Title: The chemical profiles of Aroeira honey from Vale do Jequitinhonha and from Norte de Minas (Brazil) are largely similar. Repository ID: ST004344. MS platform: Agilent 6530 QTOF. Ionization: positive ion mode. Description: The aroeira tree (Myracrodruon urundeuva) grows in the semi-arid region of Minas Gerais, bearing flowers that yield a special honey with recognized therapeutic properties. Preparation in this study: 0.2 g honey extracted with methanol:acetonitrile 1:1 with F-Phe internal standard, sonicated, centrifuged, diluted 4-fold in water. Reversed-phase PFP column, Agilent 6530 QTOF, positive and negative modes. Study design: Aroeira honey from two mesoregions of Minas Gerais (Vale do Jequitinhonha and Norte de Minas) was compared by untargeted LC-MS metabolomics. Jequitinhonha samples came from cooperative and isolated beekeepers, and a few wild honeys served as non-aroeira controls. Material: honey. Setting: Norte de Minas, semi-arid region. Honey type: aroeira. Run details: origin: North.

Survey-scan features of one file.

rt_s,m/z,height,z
408,134.943,1.3e3,-
408,142.947,1.1e3,-
408,255.265,1.0e3,-
409,304.129,2.3e3,-
409,150.111,1.5e3,-
410,110.071,3.9e3,-
410,274.119,1.9e3,-
410,108.081,1.3e3,-
410,193.930,1.2e3,-
410,322.130,1.1e3,-
410,258.124,1.2e3,-
410,256.107,1.1e3,-
411,230.129,1.9e3,-
411,116.931,1.4e3,-
411,102.946,1.2e3,-
411,146.095,1.0e3,-
411,156.078,1.8e3,-
411,127.040,1.2e3,-
412,167.068,1.2e3,-
412,191.118,3.8e3,-
412,173.109,1.8e3,-
412,122.966,1.7e3,-
412,166.958,1.6e3,-
412,234.149,1.4e3,-
413,262.107,2.1e3,-
413,234.113,1.6e3,-
413,231.085,1.2e3,-
413,312.137,1.1e3,-
413,243.940,1.0e3,-
413,132.045,4.0e3,-
413,298.129,3.8e3,-
413,188.071,2.2e3,-
413,227.125,1.5e3,-
413,389.133,1.4e3,-
414,221.093,4.1e3,-
414,267.141,2.6e3,-
414,148.040,1.6e3,-
414,299.133,1.3e3,-
414,176.071,1.1e3,-
414,205.097,1.7e3,-
414,230.081,1.5e3,-
414,123.117,1.3e3,-
415,146.060,3.7e3,-
415,192.066,3.0e3,-
415,174.055,2.4e3,-
415,176.089,1.5e3,-
415,137.079,1.4e3,-
415,202.051,1.1e3,-
415,262.144,1.0e3,-
416,118.065,2.2e3,-
416,237.087,1.6e3,-
416,414.270,1.3e3,-
416,178.092,1.3e3,-
416,120.045,1.3e3,-
416,110.061,1.9e3,-
416,309.122,1.2e3,-
416,441.801,1.1e3,-
417,353.305,1.0e3,-
417,160.112,1.0e3,-
417,131.930,4.1e3,-
417,161.061,1.6e3,-
417,162.131,1.5e3,-
417,339.157,1.0e3,-
418,297.240,1.9e3,-
418,543.181,1.5e3,-
418,231.083,1.2e3,-
418,110.070,1.6e3,-
418,382.145,1.5e3,-
419,309.126,1.3e3,-
419,138.964,1.5e3,-
419,132.102,1.3e3,-
419,405.172,1.1e3,-
420,329.172,1.6e3,-
420,140.957,1.5e3,-
420,185.111,1.4e3,-
420,353.304,1.2e3,-
420,264.128,1.2e3,-
420,152.903,1.9e3,-
420,391.284,1.5e3,-
420,529.154,1.1e3,-
420,111.045,1.0e3,-
421,176.090,1.4e3,-
421,301.192,1.2e3,-
421,174.993,9.9e2,-
421,333.107,9.6e2,-
421,114.066,1.1e3,-
422,315.158,1.5e3,-
422,157.076,1.5e3,-
422,187.152,1.2e3,-
422,159.064,1.0e3,-
422,207.032,1.0e3,-
422,338.121,9.8e2,-
423,240.942,2.9e3,-
423,227.126,1.7e3,-
423,393.298,1.4e3,-
423,124.042,1.1e3,-
423,255.269,1.0e3,-
423,124.039,1.2e3,-
424,252.124,1.1e3,-
424,122.055,1.0e3,-
